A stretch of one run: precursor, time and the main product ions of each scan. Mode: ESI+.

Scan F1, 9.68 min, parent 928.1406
- 87.044 73
- 99.080 15
- 203.128 13
- 337.109 16
- 907.613 36
- 908.114 27
- 908.625 15
- 924.129 14
- 925.661 22
- 928.142 100

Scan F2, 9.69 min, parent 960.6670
- 175.132 2
- 621.413 3
- 737.505 2
- 795.542 2
- 956.711 2
- 957.173 2
- 957.686 3
- 958.191 18
- 958.692 18
- 960.668 100

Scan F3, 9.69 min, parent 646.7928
- 99.080 19
- 117.088 14
- 233.177 15
- 247.830 17
- 337.103 100
- 438.290 14
- 447.293 14
- 505.339 14
- 563.375 17
- 621.421 18

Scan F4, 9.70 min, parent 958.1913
- 157.122 18
- 175.133 25
- 447.290 21
- 505.341 24
- 563.375 37
- 621.413 22
- 679.454 28
- 795.545 21
- 911.634 23
- 958.191 100

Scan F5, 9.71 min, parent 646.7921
- 99.079 12
- 117.091 29
- 186.126 13
- 244.167 12
- 247.831 21
- 337.105 100
- 447.295 20
- 505.335 14
- 563.373 15
- 621.420 26

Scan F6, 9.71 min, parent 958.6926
- 447.293 23
- 505.333 23
- 563.379 29
- 621.422 29
- 679.459 30
- 737.498 24
- 795.550 17
- 911.623 17
- 957.188 20
- 958.689 100

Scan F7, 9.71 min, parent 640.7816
- 81.031 50
- 117.091 83
- 247.829 36
- 325.198 44
- 447.295 45
- 467.311 49
- 467.814 36
- 638.094 100
- 638.424 91
- 638.769 57

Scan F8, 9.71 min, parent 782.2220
- 175.133 31
- 389.256 23
- 467.310 20
- 554.371 31
- 563.377 22
- 621.416 27
- 679.463 24
- 737.507 28
- 738.503 20
- 782.220 100

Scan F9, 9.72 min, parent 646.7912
- 117.090 37
- 175.131 20
- 186.124 26
- 244.165 23
- 267.180 23
- 325.220 19
- 337.104 100
- 389.252 20
- 447.293 25
- 646.787 38

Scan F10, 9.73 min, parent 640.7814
- 117.091 97
- 247.832 64
- 267.176 48
- 389.254 46
- 438.287 53
- 447.295 94
- 505.339 60
- 638.090 100
- 638.436 92
- 638.758 68

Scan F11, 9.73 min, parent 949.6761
- 101.096 26
- 117.090 40
- 175.133 39
- 621.417 28
- 679.460 34
- 737.505 33
- 945.644 86
- 946.148 100
- 946.646 65
- 947.160 30

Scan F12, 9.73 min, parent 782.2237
- 87.045 35
- 117.091 45
- 175.132 32
- 438.287 26
- 505.336 40
- 621.421 28
- 679.460 28
- 737.512 27
- 780.574 30
- 782.224 100

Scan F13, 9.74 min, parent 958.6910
- 117.090 10
- 505.340 16
- 563.376 11
- 621.416 14
- 679.460 15
- 737.504 12
- 795.543 9
- 853.576 9
- 956.213 11
- 958.692 100

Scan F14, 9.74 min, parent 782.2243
- 87.044 53
- 175.133 34
- 389.253 28
- 438.288 31
- 467.312 31
- 496.328 37
- 505.337 39
- 621.432 37
- 679.463 35
- 782.227 100

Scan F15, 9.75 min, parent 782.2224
- 87.043 34
- 99.079 22
- 117.090 39
- 175.130 22
- 467.311 36
- 554.373 24
- 679.456 22
- 737.497 30
- 780.566 31
- 782.224 100

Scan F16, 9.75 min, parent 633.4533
- 81.031 49
- 108.086 100
- 117.090 94
- 166.127 45
- 175.131 93
- 186.123 51
- 195.807 54
- 273.192 45
- 563.374 47
- 631.400 65

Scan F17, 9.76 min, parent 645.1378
- 186.124 67
- 215.146 67
- 247.830 73
- 267.176 97
- 389.250 83
- 409.267 77
- 447.291 91
- 505.335 92
- 563.376 93
- 621.421 100

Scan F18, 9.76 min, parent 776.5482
- 99.078 80
- 117.090 100
- 175.131 91
- 305.872 59
- 409.262 66
- 438.291 75
- 467.307 65
- 525.365 75
- 554.373 68
- 737.498 68

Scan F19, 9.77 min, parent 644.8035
- 117.090 77
- 186.125 76
- 247.830 74
- 267.176 63
- 389.253 70
- 438.287 62
- 447.291 100
- 505.335 74
- 563.377 74
- 621.421 69

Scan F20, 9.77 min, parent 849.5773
- 87.045 6
- 142.938 6
- 157.124 9
- 337.100 8
- 805.532 5
- 826.566 5
- 846.583 7
- 847.105 26
- 847.601 25
- 849.579 100

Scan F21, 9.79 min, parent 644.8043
- 81.031 78
- 99.080 59
- 117.090 91
- 267.178 77
- 389.250 100
- 447.293 97
- 467.310 58
- 505.338 82
- 563.375 84
- 621.418 96

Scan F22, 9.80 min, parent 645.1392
- 81.030 73
- 117.090 81
- 267.178 80
- 380.246 74
- 389.254 71
- 438.291 78
- 447.292 96
- 505.336 100
- 563.375 79
- 621.421 99

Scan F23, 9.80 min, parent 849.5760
- 157.120 10
- 365.143 10
- 397.270 6
- 826.576 9
- 827.107 7
- 845.594 8
- 846.579 10
- 847.094 20
- 847.593 25
- 849.579 100

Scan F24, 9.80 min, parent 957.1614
- 117.092 59
- 447.297 67
- 505.338 84
- 563.374 91
- 621.418 84
- 679.462 99
- 737.501 100
- 795.545 72
- 853.578 75
- 957.168 84

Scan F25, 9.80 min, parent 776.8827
- 99.080 77
- 117.091 91
- 157.122 60
- 175.134 98
- 305.873 57
- 467.310 100
- 496.326 90
- 525.349 69
- 612.411 56
- 679.455 68

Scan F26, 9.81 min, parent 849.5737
- 157.120 8
- 397.269 10
- 805.526 9
- 826.569 9
- 827.075 9
- 827.566 9
- 846.589 10
- 847.100 20
- 847.606 35
- 849.574 100

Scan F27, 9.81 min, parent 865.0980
- 365.132 18
- 860.917 9
- 861.243 19
- 861.578 10
- 861.917 9
- 862.107 10
- 862.615 16
- 863.106 12
- 863.571 28
- 865.102 100

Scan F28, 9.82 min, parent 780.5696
- 117.090 75
- 175.133 84
- 380.246 62
- 438.287 95
- 447.292 59
- 467.309 100
- 496.328 99
- 525.353 58
- 679.461 65
- 737.500 80

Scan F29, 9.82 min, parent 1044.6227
- 337.111 6
- 959.514 5
- 959.650 18
- 960.141 13
- 960.663 100
- 961.168 70
- 961.672 59
- 962.179 39
- 962.683 10
- 1040.190 3

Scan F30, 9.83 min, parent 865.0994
- 157.123 9
- 365.139 10
- 860.577 7
- 860.932 17
- 861.262 19
- 862.110 13
- 862.622 24
- 863.134 9
- 863.566 25
- 865.098 100

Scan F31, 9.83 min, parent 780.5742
- 99.080 54
- 157.121 49
- 438.290 100
- 447.293 67
- 467.301 46
- 467.811 70
- 496.329 85
- 525.350 69
- 554.371 57
- 737.507 60

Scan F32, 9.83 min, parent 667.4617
- 87.041 11
- 117.091 17
- 325.199 12
- 365.137 32
- 648.121 21
- 648.442 25
- 648.786 12
- 664.460 14
- 665.652 11
- 667.457 100

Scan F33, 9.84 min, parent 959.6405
- 563.379 7
- 621.418 9
- 679.462 9
- 737.502 15
- 795.543 8
- 911.627 8
- 937.147 8
- 957.163 26
- 957.663 21
- 959.644 100

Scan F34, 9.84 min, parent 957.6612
- 87.044 48
- 505.334 31
- 563.379 47
- 621.424 56
- 679.464 52
- 737.504 57
- 795.543 39
- 911.632 31
- 937.144 35
- 957.666 100

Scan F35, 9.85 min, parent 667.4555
- 87.046 8
- 115.075 7
- 272.177 7
- 325.201 17
- 365.131 16
- 648.109 14
- 648.438 14
- 665.469 8
- 665.802 10
- 667.458 100

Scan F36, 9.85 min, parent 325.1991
- 158.972 5
- 191.910 3
- 223.092 3
- 238.874 6
- 254.902 4
- 261.892 11
- 262.894 4
- 279.902 8
- 284.902 5
- 325.200 100

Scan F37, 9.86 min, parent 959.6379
- 87.044 10
- 621.419 9
- 679.460 10
- 737.503 10
- 795.542 11
- 853.583 7
- 955.702 9
- 957.156 24
- 957.664 39
- 959.640 100

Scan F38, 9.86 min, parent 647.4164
- 81.032 14
- 117.091 15
- 305.877 16
- 337.105 100
- 338.106 14
- 389.248 17
- 409.269 16
- 447.292 21
- 505.336 16
- 621.419 16

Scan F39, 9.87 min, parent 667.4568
- 81.031 8
- 117.090 6
- 157.123 6
- 214.138 6
- 267.180 8
- 365.135 6
- 648.440 8
- 648.775 5
- 665.813 6
- 667.457 100

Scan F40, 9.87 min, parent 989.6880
- 337.108 7
- 960.665 6
- 961.185 5
- 961.671 5
- 986.207 9
- 986.702 5
- 987.206 15
- 987.673 8
- 987.715 12
- 989.687 100

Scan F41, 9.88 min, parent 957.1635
- 87.045 50
- 563.375 24
- 621.420 34
- 679.464 40
- 737.498 32
- 853.588 28
- 936.636 54
- 937.137 38
- 955.172 25
- 957.169 100

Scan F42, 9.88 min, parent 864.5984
- 365.136 9
- 783.877 7
- 860.245 9
- 860.580 24
- 860.917 26
- 861.247 15
- 861.603 22
- 862.106 12
- 862.616 18
- 864.595 100

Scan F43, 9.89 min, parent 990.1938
- 115.075 4
- 157.125 5
- 337.106 4
- 795.567 6
- 960.659 8
- 986.686 5
- 987.205 21
- 987.712 12
- 988.212 8
- 990.192 100

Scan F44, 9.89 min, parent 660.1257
- 117.089 21
- 175.132 22
- 244.163 24
- 247.159 27
- 656.761 19
- 657.108 30
- 657.443 100
- 657.778 53
- 658.108 64
- 658.443 30

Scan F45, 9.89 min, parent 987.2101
- 117.093 20
- 157.122 25
- 337.102 34
- 505.332 20
- 621.426 19
- 677.444 19
- 796.547 19
- 961.180 26
- 983.654 25
- 987.213 100

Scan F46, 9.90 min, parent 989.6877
- 337.108 5
- 563.372 3
- 621.420 3
- 679.455 3
- 737.501 3
- 795.534 3
- 986.188 3
- 987.218 14
- 987.717 15
- 989.687 100

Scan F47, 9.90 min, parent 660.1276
- 81.031 22
- 175.132 16
- 447.296 17
- 467.310 18
- 656.750 21
- 657.438 68
- 657.775 100
- 658.113 64
- 658.447 18
- 658.463 20

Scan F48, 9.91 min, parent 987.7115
- 115.077 20
- 117.093 25
- 157.119 26
- 175.133 22
- 337.103 29
- 679.456 18
- 737.498 20
- 984.719 19
- 986.202 44
- 987.711 100

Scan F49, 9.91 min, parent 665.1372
- 81.031 83
- 157.123 72
- 186.120 74
- 233.176 100
- 247.832 94
- 267.180 91
- 302.208 75
- 389.258 84
- 438.285 74
- 621.421 86

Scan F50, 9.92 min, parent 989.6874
- 447.292 3
- 621.418 3
- 679.453 4
- 795.547 3
- 853.594 4
- 986.212 4
- 986.699 6
- 987.209 17
- 987.715 11
- 989.686 100

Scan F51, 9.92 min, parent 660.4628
- 81.030 30
- 117.090 40
- 247.828 35
- 267.178 37
- 389.248 32
- 496.333 30
- 657.445 100
- 657.778 77
- 658.113 81
- 658.443 98

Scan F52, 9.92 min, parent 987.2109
- 117.093 20
- 329.193 19
- 337.100 26
- 505.335 33
- 563.380 24
- 621.424 26
- 795.535 21
- 853.593 27
- 901.621 20
- 987.214 100

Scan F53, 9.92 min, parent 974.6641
- 233.176 12
- 337.103 11
- 621.411 12
- 679.466 9
- 793.527 8
- 854.606 7
- 952.150 10
- 972.178 17
- 972.693 24
- 974.672 100

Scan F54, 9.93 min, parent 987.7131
- 99.084 17
- 505.337 24
- 621.412 17
- 737.506 23
- 795.552 18
- 853.583 25
- 911.628 17
- 985.737 20
- 986.193 21
- 987.712 100

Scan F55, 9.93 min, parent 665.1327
- 81.031 71
- 117.091 100
- 175.135 69
- 248.165 66
- 267.178 54
- 302.209 58
- 331.224 59
- 365.133 60
- 438.292 86
- 505.338 59

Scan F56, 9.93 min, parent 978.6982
- 117.093 14
- 331.727 13
- 447.314 11
- 679.468 13
- 738.520 12
- 974.662 80
- 975.164 100
- 975.671 64
- 976.177 21
- 976.667 18

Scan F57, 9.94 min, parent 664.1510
- 81.033 40
- 99.080 56
- 117.090 100
- 175.134 45
- 186.126 54
- 305.874 48
- 409.264 46
- 447.297 77
- 505.333 48
- 563.375 40

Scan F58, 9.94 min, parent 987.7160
- 117.092 9
- 563.381 14
- 621.421 17
- 679.457 14
- 737.501 16
- 795.539 9
- 911.618 10
- 984.741 12
- 986.193 18
- 987.711 100

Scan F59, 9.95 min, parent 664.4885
- 81.030 53
- 117.090 100
- 244.166 54
- 247.831 73
- 267.179 66
- 305.873 63
- 306.206 64
- 505.335 55
- 563.378 58
- 621.418 57

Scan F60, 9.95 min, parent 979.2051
- 117.091 39
- 233.173 23
- 389.255 20
- 795.534 25
- 853.594 25
- 974.658 47
- 975.171 100
- 975.674 90
- 976.173 38
- 976.690 25

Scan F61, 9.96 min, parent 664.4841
- 117.090 83
- 186.123 83
- 244.167 72
- 305.872 88
- 389.251 68
- 447.296 94
- 467.310 72
- 505.333 75
- 563.380 100
- 621.415 95

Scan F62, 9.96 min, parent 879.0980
- 99.078 10
- 157.127 9
- 365.137 9
- 795.532 9
- 855.601 10
- 856.096 15
- 876.122 27
- 876.622 21
- 877.140 15
- 879.100 100

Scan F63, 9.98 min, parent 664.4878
- 117.089 64
- 247.828 42
- 389.255 100
- 409.270 62
- 447.292 72
- 467.315 43
- 496.330 46
- 505.335 68
- 563.373 72
- 621.417 71

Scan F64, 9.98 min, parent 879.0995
- 87.043 4
- 337.106 10
- 365.132 9
- 668.125 6
- 855.582 4
- 856.093 9
- 875.915 5
- 876.115 14
- 876.615 19
- 879.097 100

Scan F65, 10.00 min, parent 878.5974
- 157.123 14
- 233.173 9
- 667.789 9
- 856.097 6
- 856.587 8
- 874.596 7
- 875.585 7
- 876.121 25
- 876.615 46
- 878.597 100

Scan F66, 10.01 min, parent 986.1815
- 99.080 56
- 117.091 56
- 505.334 65
- 563.375 49
- 621.417 100
- 679.460 95
- 737.500 86
- 795.548 100
- 853.588 65
- 986.189 76

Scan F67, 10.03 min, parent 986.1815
- 175.132 28
- 447.293 34
- 563.376 30
- 621.417 58
- 679.458 47
- 737.498 31
- 795.541 44
- 853.585 27
- 966.160 29
- 986.182 100

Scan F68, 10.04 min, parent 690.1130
- 667.458 75
- 667.793 100
- 668.129 76
- 668.460 28
- 686.456 33
- 686.512 15
- 686.801 35
- 687.119 19
- 687.360 12
- 687.448 23

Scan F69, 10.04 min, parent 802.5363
- 87.045 16
- 337.105 12
- 783.547 13
- 783.878 32
- 784.199 11
- 784.536 19
- 799.545 15
- 800.555 22
- 800.888 39
- 802.543 100

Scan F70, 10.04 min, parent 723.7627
- 117.086 8
- 157.124 9
- 667.457 100
- 667.792 77
- 668.122 47
- 668.457 26
- 668.797 26
- 685.433 30
- 720.475 11
- 721.488 11

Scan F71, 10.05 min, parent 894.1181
- 157.106 15
- 157.121 15
- 175.137 12
- 215.177 12
- 836.230 20
- 890.586 13
- 890.973 12
- 891.153 28
- 891.656 14
- 894.117 100

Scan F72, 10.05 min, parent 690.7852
- 667.459 62
- 667.786 100
- 668.070 14
- 668.125 68
- 668.457 24
- 686.807 15
- 687.134 28
- 687.467 25
- 687.801 13
- 688.137 14

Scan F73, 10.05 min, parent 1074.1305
- 389.249 4
- 962.520 4
- 988.654 16
- 989.165 22
- 989.684 100
- 990.188 96
- 990.497 5
- 990.695 64
- 991.197 33
- 991.699 15

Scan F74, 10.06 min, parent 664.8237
- 117.091 77
- 175.133 77
- 186.125 82
- 247.830 82
- 267.177 70
- 305.871 100
- 447.296 68
- 467.311 70
- 505.336 82
- 621.418 83

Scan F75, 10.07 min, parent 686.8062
- 215.141 6
- 365.128 6
- 496.334 6
- 601.409 7
- 667.461 62
- 667.785 43
- 668.121 41
- 668.466 10
- 684.463 11
- 686.801 100

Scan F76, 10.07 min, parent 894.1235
- 87.044 12
- 175.134 15
- 337.107 20
- 539.251 8
- 783.549 10
- 842.263 11
- 891.136 14
- 891.645 24
- 892.120 12
- 894.120 100

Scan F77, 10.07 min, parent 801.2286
- 87.043 32
- 117.091 42
- 667.438 28
- 783.882 28
- 797.555 26
- 798.898 28
- 799.220 32
- 799.541 43
- 799.589 41
- 801.228 100

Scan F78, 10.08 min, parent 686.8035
- 117.092 12
- 244.167 9
- 389.243 8
- 445.272 8
- 643.440 9
- 667.457 38
- 667.793 61
- 668.130 24
- 684.483 10
- 686.801 100

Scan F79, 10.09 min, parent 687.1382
- 81.032 10
- 117.091 20
- 467.817 10
- 667.460 54
- 667.791 42
- 668.128 22
- 668.465 13
- 684.486 12
- 685.437 91
- 687.138 100

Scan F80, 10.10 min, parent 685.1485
- 99.080 47
- 117.092 76
- 175.133 42
- 306.201 40
- 366.143 48
- 367.144 37
- 667.798 95
- 679.455 64
- 683.444 56
- 685.153 100

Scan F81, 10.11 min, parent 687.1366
- 99.080 7
- 117.091 12
- 667.454 24
- 667.790 28
- 668.125 9
- 684.477 15
- 684.820 10
- 685.136 10
- 685.437 53
- 687.134 100

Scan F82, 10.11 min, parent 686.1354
- 115.077 10
- 117.090 18
- 445.271 10
- 496.330 10
- 667.462 31
- 667.787 29
- 668.132 15
- 679.463 10
- 684.474 21
- 686.131 100

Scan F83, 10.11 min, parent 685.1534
- 87.044 59
- 99.082 73
- 117.090 93
- 157.119 51
- 175.131 57
- 233.172 62
- 621.422 56
- 679.467 57
- 682.461 100
- 685.158 61

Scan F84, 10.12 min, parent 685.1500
- 175.134 61
- 247.836 56
- 302.710 41
- 325.207 40
- 365.132 44
- 389.249 44
- 667.449 62
- 679.462 87
- 683.435 58
- 685.158 100

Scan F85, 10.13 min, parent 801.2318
- 87.045 41
- 101.095 32
- 200.123 39
- 261.160 33
- 447.293 36
- 679.460 56
- 798.904 34
- 799.236 36
- 799.518 43
- 801.227 100

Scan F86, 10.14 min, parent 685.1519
- 101.096 31
- 117.092 46
- 186.124 31
- 233.175 27
- 273.188 38
- 621.422 28
- 667.466 31
- 679.458 40
- 683.448 27
- 685.154 100

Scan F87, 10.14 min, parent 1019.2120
- 737.500 6
- 989.699 6
- 990.204 7
- 1015.218 10
- 1015.719 13
- 1016.235 25
- 1016.736 24
- 1017.236 9
- 1017.696 57
- 1019.209 100

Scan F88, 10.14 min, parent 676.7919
- 117.093 6
- 255.158 3
- 337.104 46
- 338.109 7
- 365.136 100
- 366.140 19
- 367.140 3
- 408.257 3
- 409.273 3
- 676.791 15

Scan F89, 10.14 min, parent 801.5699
- 87.044 57
- 99.082 27
- 233.176 25
- 417.247 21
- 525.846 24
- 582.388 23
- 783.538 38
- 799.259 22
- 799.536 39
- 801.567 100

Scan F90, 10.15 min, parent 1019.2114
- 117.089 3
- 291.216 3
- 990.184 4
- 1015.198 4
- 1015.704 13
- 1016.223 15
- 1016.737 19
- 1017.245 6
- 1017.695 60
- 1019.212 100

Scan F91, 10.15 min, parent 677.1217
- 87.044 4
- 99.079 3
- 337.106 51
- 338.109 9
- 365.135 100
- 366.136 15
- 447.289 4
- 466.301 3
- 675.460 6
- 677.119 35

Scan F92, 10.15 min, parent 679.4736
- 337.104 38
- 338.107 10
- 365.137 100
- 366.140 21
- 505.336 4
- 676.788 18
- 677.123 21
- 677.411 20
- 677.458 13
- 677.790 4

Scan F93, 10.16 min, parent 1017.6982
- 87.042 13
- 365.132 10
- 795.537 8
- 853.592 8
- 911.625 7
- 994.683 8
- 1013.745 7
- 1015.208 27
- 1015.709 20
- 1017.693 100

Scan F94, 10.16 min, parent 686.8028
- 87.043 3
- 99.080 3
- 117.089 5
- 233.173 5
- 325.220 3
- 679.463 6
- 684.473 5
- 684.810 5
- 685.145 6
- 686.802 100

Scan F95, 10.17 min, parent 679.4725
- 117.090 7
- 337.104 39
- 338.108 8
- 365.136 100
- 366.141 18
- 676.786 24
- 677.124 28
- 677.408 18
- 677.458 16
- 677.784 6

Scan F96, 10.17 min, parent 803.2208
- 186.121 5
- 200.119 7
- 467.311 5
- 783.876 6
- 795.544 8
- 800.551 20
- 800.896 21
- 801.226 18
- 801.561 19
- 803.219 100

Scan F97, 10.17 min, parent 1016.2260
- 87.044 30
- 99.078 28
- 117.093 38
- 505.326 33
- 737.507 30
- 853.587 22
- 931.122 34
- 1013.229 26
- 1013.740 22
- 1016.223 100

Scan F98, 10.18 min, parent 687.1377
- 117.089 3
- 233.174 3
- 447.295 3
- 621.419 3
- 679.461 3
- 684.806 4
- 685.144 8
- 685.434 8
- 685.480 6
- 687.137 100

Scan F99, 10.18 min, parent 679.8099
- 117.091 7
- 337.104 41
- 338.108 7
- 365.136 100
- 366.142 19
- 676.790 10
- 677.123 18
- 677.408 14
- 677.454 11
- 678.116 5

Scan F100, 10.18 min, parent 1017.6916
- 87.045 11
- 157.119 5
- 175.134 6
- 795.539 6
- 853.591 6
- 854.584 6
- 969.682 5
- 1015.203 20
- 1015.706 25
- 1017.687 100

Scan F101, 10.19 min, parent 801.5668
- 175.136 38
- 337.105 36
- 496.831 24
- 505.337 32
- 679.473 25
- 737.510 30
- 783.878 27
- 798.909 26
- 799.897 29
- 801.569 100

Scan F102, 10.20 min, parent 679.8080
- 117.091 11
- 337.104 54
- 338.108 13
- 365.136 100
- 366.137 20
- 389.250 7
- 447.293 9
- 676.790 17
- 677.117 15
- 677.447 17

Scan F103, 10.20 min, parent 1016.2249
- 87.045 54
- 389.248 26
- 447.290 27
- 563.378 25
- 679.457 31
- 737.502 32
- 795.537 26
- 911.635 29
- 994.677 29
- 1016.217 100

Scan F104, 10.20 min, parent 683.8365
- 87.043 55
- 175.131 63
- 247.830 61
- 365.135 84
- 366.138 100
- 438.290 63
- 447.294 61
- 563.375 53
- 621.418 78
- 679.459 72

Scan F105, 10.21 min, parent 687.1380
- 99.080 3
- 117.090 4
- 389.252 3
- 621.418 3
- 679.470 3
- 684.811 3
- 685.148 5
- 685.436 4
- 685.489 7
- 687.138 100

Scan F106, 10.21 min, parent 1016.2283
- 87.044 26
- 505.340 16
- 563.376 17
- 679.454 18
- 737.506 20
- 795.540 20
- 911.637 15
- 994.679 16
- 1013.742 22
- 1016.222 100

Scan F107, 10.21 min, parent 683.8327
- 99.080 64
- 117.090 66
- 175.132 64
- 366.142 75
- 438.286 79
- 447.294 75
- 505.335 100
- 563.375 68
- 621.417 97
- 679.470 87

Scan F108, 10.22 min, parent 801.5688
- 87.043 53
- 117.089 29
- 175.132 29
- 331.212 28
- 409.251 35
- 737.498 31
- 783.871 28
- 795.535 40
- 799.913 46
- 801.575 100

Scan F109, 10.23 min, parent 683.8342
- 87.044 85
- 99.079 74
- 117.091 99
- 325.220 68
- 365.136 87
- 366.141 73
- 389.254 93
- 447.295 87
- 505.335 70
- 679.466 100

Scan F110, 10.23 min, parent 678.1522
- 117.090 12
- 267.177 12
- 337.105 62
- 338.106 12
- 365.136 100
- 366.141 21
- 389.250 8
- 447.294 13
- 467.306 8
- 505.330 10

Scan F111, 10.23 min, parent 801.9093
- 87.044 100
- 99.080 36
- 117.088 38
- 157.122 45
- 438.297 36
- 679.455 48
- 687.139 53
- 795.532 32
- 799.923 37
- 801.898 95

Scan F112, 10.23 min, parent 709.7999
- 365.137 100
- 366.141 27
- 686.801 21
- 687.141 26
- 687.472 19
- 687.805 8
- 688.138 6
- 706.137 4
- 706.489 7
- 706.827 5

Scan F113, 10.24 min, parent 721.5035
- 439.207 6
- 495.261 7
- 607.391 8
- 663.452 12
- 664.465 7
- 685.329 6
- 685.436 100
- 686.431 13
- 719.489 7
- 721.507 21

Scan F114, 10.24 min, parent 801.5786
- 99.078 39
- 186.124 18
- 273.184 18
- 331.215 19
- 496.336 17
- 506.340 19
- 525.356 22
- 554.372 23
- 795.542 21
- 801.569 100

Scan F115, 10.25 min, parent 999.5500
- 336.988 1
- 337.104 100
- 337.231 1
- 338.107 21
- 339.106 3
- 685.350 2
- 685.440 14
- 686.442 10
- 995.671 1
- 999.563 1

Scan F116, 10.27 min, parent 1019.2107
- 87.044 3
- 563.375 3
- 679.460 3
- 1015.198 3
- 1015.711 3
- 1016.231 9
- 1016.734 12
- 1017.232 7
- 1017.685 19
- 1019.210 100

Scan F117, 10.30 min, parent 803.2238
- 175.132 4
- 467.307 5
- 496.333 5
- 737.504 4
- 795.553 4
- 800.561 4
- 800.897 4
- 801.241 13
- 801.576 21
- 803.224 100

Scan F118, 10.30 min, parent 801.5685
- 117.092 24
- 186.124 15
- 389.251 17
- 409.267 19
- 438.285 21
- 447.297 19
- 505.339 21
- 525.858 17
- 795.557 17
- 801.575 100

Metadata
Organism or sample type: Homo sapiens
Mass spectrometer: maXis
Material: feces
Study: Danone fermentation study
